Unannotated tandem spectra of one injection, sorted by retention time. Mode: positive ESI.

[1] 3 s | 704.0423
602.029(8),622.029(5),644.012(100),645.009(14)

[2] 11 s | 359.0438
132.003(24),138.053(5),146.019(12),160.035(5),175.046(6),189.061(5),199.991(35),204.025(23),226.007(9),243.032(5),255.033(25),257.049(18),269.048(100),270.054(8),287.060(7),301.039(38),315.053(7),359.044(64)

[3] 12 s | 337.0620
132.003(53),138.053(10),146.019(32),160.035(12),175.046(17),178.008(28),189.061(8),203.076(33),204.024(69),217.056(9),221.019(9),221.050(9),233.051(16),235.067(7),247.064(8),261.046(14),279.057(70),337.062(100)

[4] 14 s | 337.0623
132.003(51),136.076(10),138.053(21),146.019(44),160.035(9),175.044(31),178.009(26),189.063(10),203.078(37),204.025(73),231.058(9),233.050(18),247.066(9),261.047(17),279.057(78),281.038(8),289.062(10),337.062(100)

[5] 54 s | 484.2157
120.081(100),121.084(11),127.051(13),131.080(5),175.076(5),175.119(16),186.086(7),212.107(7),217.094(5),228.100(6),235.111(21),238.085(5),272.136(8),274.124(11),289.162(7),325.107(4),474.244(9),475.236(5)

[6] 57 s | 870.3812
120.082(6),234.144(6),343.128(4),345.174(5),510.246(5),698.328(5),870.382(100)

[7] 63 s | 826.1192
188.071(34),189.074(4),205.097(12),622.028(100),623.031(13)

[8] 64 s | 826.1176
188.071(31),205.097(16),622.028(100),623.034(16)

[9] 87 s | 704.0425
84.081(6),255.744(5),602.041(12),644.009(100),645.006(16),646.021(6)

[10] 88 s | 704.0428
84.080(9),602.014(4),644.009(100),645.010(16)

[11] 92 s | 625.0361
477.990(5),540.006(12),622.029(100),623.032(18)

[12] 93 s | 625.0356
477.989(5),540.007(12),622.029(100),623.031(19)

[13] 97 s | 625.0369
477.990(4),540.006(12),622.029(100),623.032(18)

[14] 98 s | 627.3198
477.999(6),542.008(9),560.016(6),623.037(7),624.031(100),625.035(19),627.320(13)

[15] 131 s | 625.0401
477.990(5),540.007(13),558.018(4),622.029(100),623.032(18)

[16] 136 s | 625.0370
477.990(5),540.007(11),622.029(100),623.033(18)

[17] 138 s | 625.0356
477.990(5),540.006(12),622.029(100),623.032(18)

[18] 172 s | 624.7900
477.990(4),540.006(11),622.029(100),623.031(17)

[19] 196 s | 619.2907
269.938(4),289.945(4),290.927(4),331.953(13),351.960(7),393.971(20),413.978(14),415.973(13),455.988(19),457.983(6),475.994(22),477.990(37),540.006(100),541.009(8),558.016(33)

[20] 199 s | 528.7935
70.066(9),86.097(10),158.093(7),175.119(12),187.144(57),199.111(6),215.138(10),232.138(6),251.169(9),345.225(8),355.701(16),364.214(100),364.716(34),365.216(11),366.181(10),383.206(6),506.778(7),528.794(61)

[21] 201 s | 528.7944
70.066(14),86.098(8),112.086(11),143.120(7),175.117(8),187.145(69),188.147(12),215.137(7),227.104(8),232.137(7),251.168(9),269.126(10),355.706(19),364.213(100),364.715(38),365.217(11),383.206(7),528.792(66)

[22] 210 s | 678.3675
86.095(5),128.108(6),173.129(100),174.132(15),175.120(16),201.123(31),240.136(13),258.144(20),304.161(6),327.168(8),329.183(6),339.206(7),345.175(7),432.221(5),440.251(7),625.332(7),642.356(34),643.361(13)

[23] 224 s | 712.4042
86.097(8),157.132(5),175.119(8),183.149(8),185.129(4),211.148(4),282.176(4),288.204(3),357.724(12),358.228(7),459.266(3),526.255(4),599.342(3),611.835(3),620.340(11),620.839(16),656.365(5),712.405(100)

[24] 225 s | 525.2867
70.066(8),86.095(5),110.070(8),120.081(5),136.077(9),166.097(3),167.083(6),173.128(4),193.099(6),227.105(3),239.116(5),255.147(7),267.108(3),470.758(6),483.244(4),518.782(3),519.282(3),525.288(100)

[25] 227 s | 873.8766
156.076(21),230.077(12),240.137(25),337.149(13),382.172(17),440.242(22),480.171(12),497.197(31),527.267(47),528.274(14),611.245(18),674.334(36),675.350(13),740.286(28),741.278(16),865.372(14),865.866(23),873.876(100)

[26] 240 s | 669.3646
120.082(77),136.076(100),137.080(14),175.119(30),211.146(16),226.080(14),243.109(33),278.115(22),280.129(13),283.146(77),284.148(19),311.140(34),425.178(12),442.206(12),481.317(16),498.339(36),599.390(17),622.032(21)

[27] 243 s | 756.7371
86.095(5),128.110(4),157.096(4),159.094(4),173.129(100),174.129(9),185.129(4),186.088(6),201.123(18),240.134(6),258.144(11),288.205(8),327.167(9),329.181(6),341.182(5),345.171(4),440.255(5),511.286(5)

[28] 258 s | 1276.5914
175.119(14),187.144(21),215.140(42),344.182(100),345.187(23),457.268(23),471.186(40),472.189(11),814.320(12),926.409(12),927.418(11),1047.963(27),1048.466(41),1048.964(26),1169.522(51),1170.523(31),1171.528(17),1276.600(49)

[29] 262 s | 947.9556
159.091(40),212.103(21),242.113(36),333.063(43),333.193(38),434.240(37),505.276(34),691.356(31),804.428(15),809.885(14),817.899(19),818.391(100),818.892(99),819.393(81),819.898(37),860.411(16),869.421(21),947.951(37)

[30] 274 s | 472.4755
145.101(18),163.076(20),173.096(6),191.107(100),192.110(13),219.102(52),220.106(5)

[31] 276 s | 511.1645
175.043(7),193.054(11),211.063(5),275.059(55),276.062(6),293.070(100),294.074(12),311.081(24)

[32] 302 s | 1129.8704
120.083(19),155.082(24),172.109(11),221.129(37),249.123(22),274.156(12),302.150(57),421.223(21),449.221(17),492.238(12),536.252(32),537.253(13),697.333(16),708.312(16),1008.973(100),1009.476(92),1009.969(50),1010.473(23)

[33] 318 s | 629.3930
135.116(7),143.113(5),201.160(6),203.181(6),229.160(6),232.180(6),321.262(18),339.270(25),340.272(12),381.314(21),399.328(31),400.331(9),414.301(100),415.303(35),416.310(8),417.333(6),432.311(18),433.316(8)

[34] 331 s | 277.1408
171.039(5),173.053(15),183.034(4),201.047(100),202.052(11),219.057(56),220.060(6)

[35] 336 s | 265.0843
152.063(18),165.070(16),166.077(8),167.086(100),168.090(14)

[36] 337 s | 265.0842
152.063(15),165.070(19),166.077(10),167.086(100),168.088(13)

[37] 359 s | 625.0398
477.990(4),540.006(12),558.017(4),622.029(100),623.032(19)

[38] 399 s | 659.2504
192.959(7),228.980(5),246.990(5),343.203(9),479.186(72),480.189(17),485.203(6),497.199(100),498.201(28),499.201(5)

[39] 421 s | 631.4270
317.179(44),318.181(8),335.190(100),336.193(21),337.198(4),353.200(83),354.201(12)

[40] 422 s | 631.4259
317.180(40),318.182(7),335.190(100),336.194(22),353.200(73),354.205(15),355.210(4)

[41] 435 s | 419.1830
146.982(13),203.044(2),221.057(11),285.111(7),286.111(3),321.144(19),341.180(9),342.183(4),359.194(7),365.173(4),367.190(2),419.184(100)

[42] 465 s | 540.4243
102.091(17),123.115(9),133.085(5),167.076(5),283.266(46),284.260(5),340.322(100),341.325(21),401.157(5),540.429(29)

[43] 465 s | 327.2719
77.006(19),95.018(13),131.000(9),184.209(23),186.223(100)

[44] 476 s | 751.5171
89.057(1),491.380(1),751.519(100)

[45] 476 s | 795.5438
795.440(3),795.544(100)

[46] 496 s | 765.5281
765.430(4),765.533(100)

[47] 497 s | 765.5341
765.535(100)

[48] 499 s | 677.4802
675.431(1),677.481(100)

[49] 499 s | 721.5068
721.507(100)

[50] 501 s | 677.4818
675.443(2),677.481(100)

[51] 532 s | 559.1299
223.067(4),224.066(2),225.060(2),226.055(2),227.038(2),267.999(2),286.012(2),287.010(3),299.072(2),300.061(1),301.061(3),355.068(4),356.071(2),357.067(8),358.065(2),359.071(2),557.374(2),559.130(100)

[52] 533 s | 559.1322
190.969(2),223.062(5),224.067(3),225.043(5),283.051(2),287.008(2),288.000(2),299.063(3),300.071(2),301.061(5),302.067(2),339.251(2),355.070(3),356.071(2),357.067(5),358.072(5),373.096(1),559.131(100)

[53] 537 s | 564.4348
247.168(9),339.250(100),340.255(18),561.134(5),564.437(7)

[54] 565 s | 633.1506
73.048(2),223.064(5),224.062(2),225.053(4),227.040(2),285.011(2),287.007(2),299.060(3),300.060(2),301.064(4),355.069(3),356.071(4),357.068(11),358.069(4),359.063(2),360.029(2),373.095(2),633.149(100)

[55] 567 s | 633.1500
223.064(6),224.064(5),225.045(4),225.059(4),227.040(2),283.049(2),285.007(4),286.009(2),287.010(3),299.065(4),300.064(3),301.065(4),355.069(7),356.071(6),357.069(11),358.067(5),373.098(3),633.150(100)

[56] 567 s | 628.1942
73.047(8),149.043(7),223.064(51),225.043(20),266.999(15),281.051(16),285.009(35),286.011(9),299.063(47),300.062(12),341.019(9),355.069(100),356.070(36),357.067(17),359.030(20),371.103(23),372.102(10),429.092(8)

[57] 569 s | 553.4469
111.043(11),115.077(6),129.051(4),151.149(4),223.063(4),343.265(8),391.361(9),517.430(5),535.433(11),550.629(100),551.440(6),551.631(42)

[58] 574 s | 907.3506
283.017(1),887.377(1),907.350(100)

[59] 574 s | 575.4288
107.086(5),121.101(6),137.132(6),149.132(4),185.128(5),279.233(6),291.234(8),295.190(7),557.460(6),559.477(11),572.046(4),573.440(4),575.426(100)

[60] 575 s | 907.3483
283.019(6),286.990(4),907.350(100)

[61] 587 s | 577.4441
125.095(9),135.116(8),153.091(5),162.136(7),175.149(6),184.891(8),295.187(8),297.203(68),298.209(10),415.358(5),557.457(10),558.460(6),559.476(9),575.465(18),577.445(100)

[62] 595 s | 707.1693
149.046(3),223.063(5),225.044(2),285.006(3),299.062(6),301.061(4),355.068(8),356.072(5),357.068(9),358.071(4),359.029(4),359.064(3),361.024(5),372.102(3),373.099(4),431.085(4),432.086(2),707.168(100)

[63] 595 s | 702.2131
149.046(7),223.064(43),224.065(8),225.045(14),281.049(14),285.010(23),297.082(10),299.061(43),341.019(13),355.070(100),356.070(32),357.070(16),359.028(42),371.101(25),372.101(9),429.087(25),430.088(11),445.121(8)

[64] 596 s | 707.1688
223.063(3),224.065(2),225.059(3),285.010(2),287.010(3),299.063(3),300.066(2),301.059(3),355.071(5),356.070(5),357.068(9),358.069(2),359.031(2),361.027(3),371.099(2),373.097(3),431.091(3),707.169(100)

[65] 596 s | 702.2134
223.064(49),224.065(13),225.043(17),266.999(12),281.052(16),285.009(28),299.062(47),341.019(17),355.069(100),356.071(32),357.068(21),359.029(46),360.029(17),361.025(10),371.102(26),373.095(9),429.088(30),430.088(14)

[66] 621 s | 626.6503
190.902(7),223.061(6),284.818(6),285.010(4),287.950(5),393.967(5),477.989(7),478.993(7),540.005(7),541.009(15),542.015(8),559.021(10),622.028(6),623.032(100),624.036(95),625.046(9)

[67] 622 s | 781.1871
223.067(5),225.042(3),282.053(3),283.051(3),284.820(4),299.067(4),300.061(5),301.059(5),355.070(16),356.073(7),357.067(9),358.067(3),359.031(8),360.031(4),371.098(3),373.101(5),431.088(4),781.188(100)

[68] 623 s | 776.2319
223.063(32),224.066(10),225.045(10),281.052(12),285.011(22),299.064(39),300.065(15),341.017(13),355.070(100),356.072(31),357.068(22),359.028(33),360.029(13),371.101(34),372.100(9),373.094(10),429.089(23),445.120(9)

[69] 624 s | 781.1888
223.064(5),224.066(3),283.051(3),285.011(5),299.065(8),300.064(4),301.060(5),355.070(15),356.072(12),357.068(14),358.069(3),359.032(4),360.029(4),361.026(3),371.103(3),373.097(4),431.089(4),781.189(100)

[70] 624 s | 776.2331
167.055(10),223.064(28),225.044(11),281.051(18),285.011(17),297.084(10),299.062(48),300.062(15),341.020(12),355.070(100),356.071(35),357.070(19),359.029(37),360.029(11),371.102(34),372.101(12),373.095(10),429.088(24)

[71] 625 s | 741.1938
147.065(15),149.045(27),167.055(29),225.046(13),239.094(21),281.051(33),283.049(12),285.011(13),299.063(100),300.063(20),301.059(10),341.019(19),344.976(22),355.069(17),359.028(41),360.034(20),361.026(10),415.037(30)

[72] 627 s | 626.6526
190.902(7),209.079(5),223.063(5),284.822(4),287.950(5),355.068(6),394.977(7),415.979(6),456.990(6),478.989(5),540.001(5),541.011(17),542.006(14),560.020(7),622.021(5),623.032(100),624.033(89),625.041(12)

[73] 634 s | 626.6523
285.009(5),299.062(7),355.070(11),414.978(9),476.995(7),478.979(5),540.000(6),541.013(10),542.010(12),559.015(9),622.022(6),623.033(100),624.035(98),625.040(19)

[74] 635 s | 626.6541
190.900(10),223.066(6),290.957(5),355.070(10),356.074(8),413.972(5),476.991(5),477.995(6),540.004(4),541.011(13),542.015(11),622.034(6),623.032(100),624.034(85),624.371(5),625.033(7)

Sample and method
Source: Homo sapiens
Acquired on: maXis
Study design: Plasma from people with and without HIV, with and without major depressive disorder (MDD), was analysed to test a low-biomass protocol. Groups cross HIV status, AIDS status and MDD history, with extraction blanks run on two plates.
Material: blood plasma
Mdd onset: Before HIV
Clinical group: HIV+, Lifetime MDD
Data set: HNRC Plasma Samples - HIV+ and Control Patients - U19
Tags: U19, HIV, Depression, Human, Plasma, HNRC
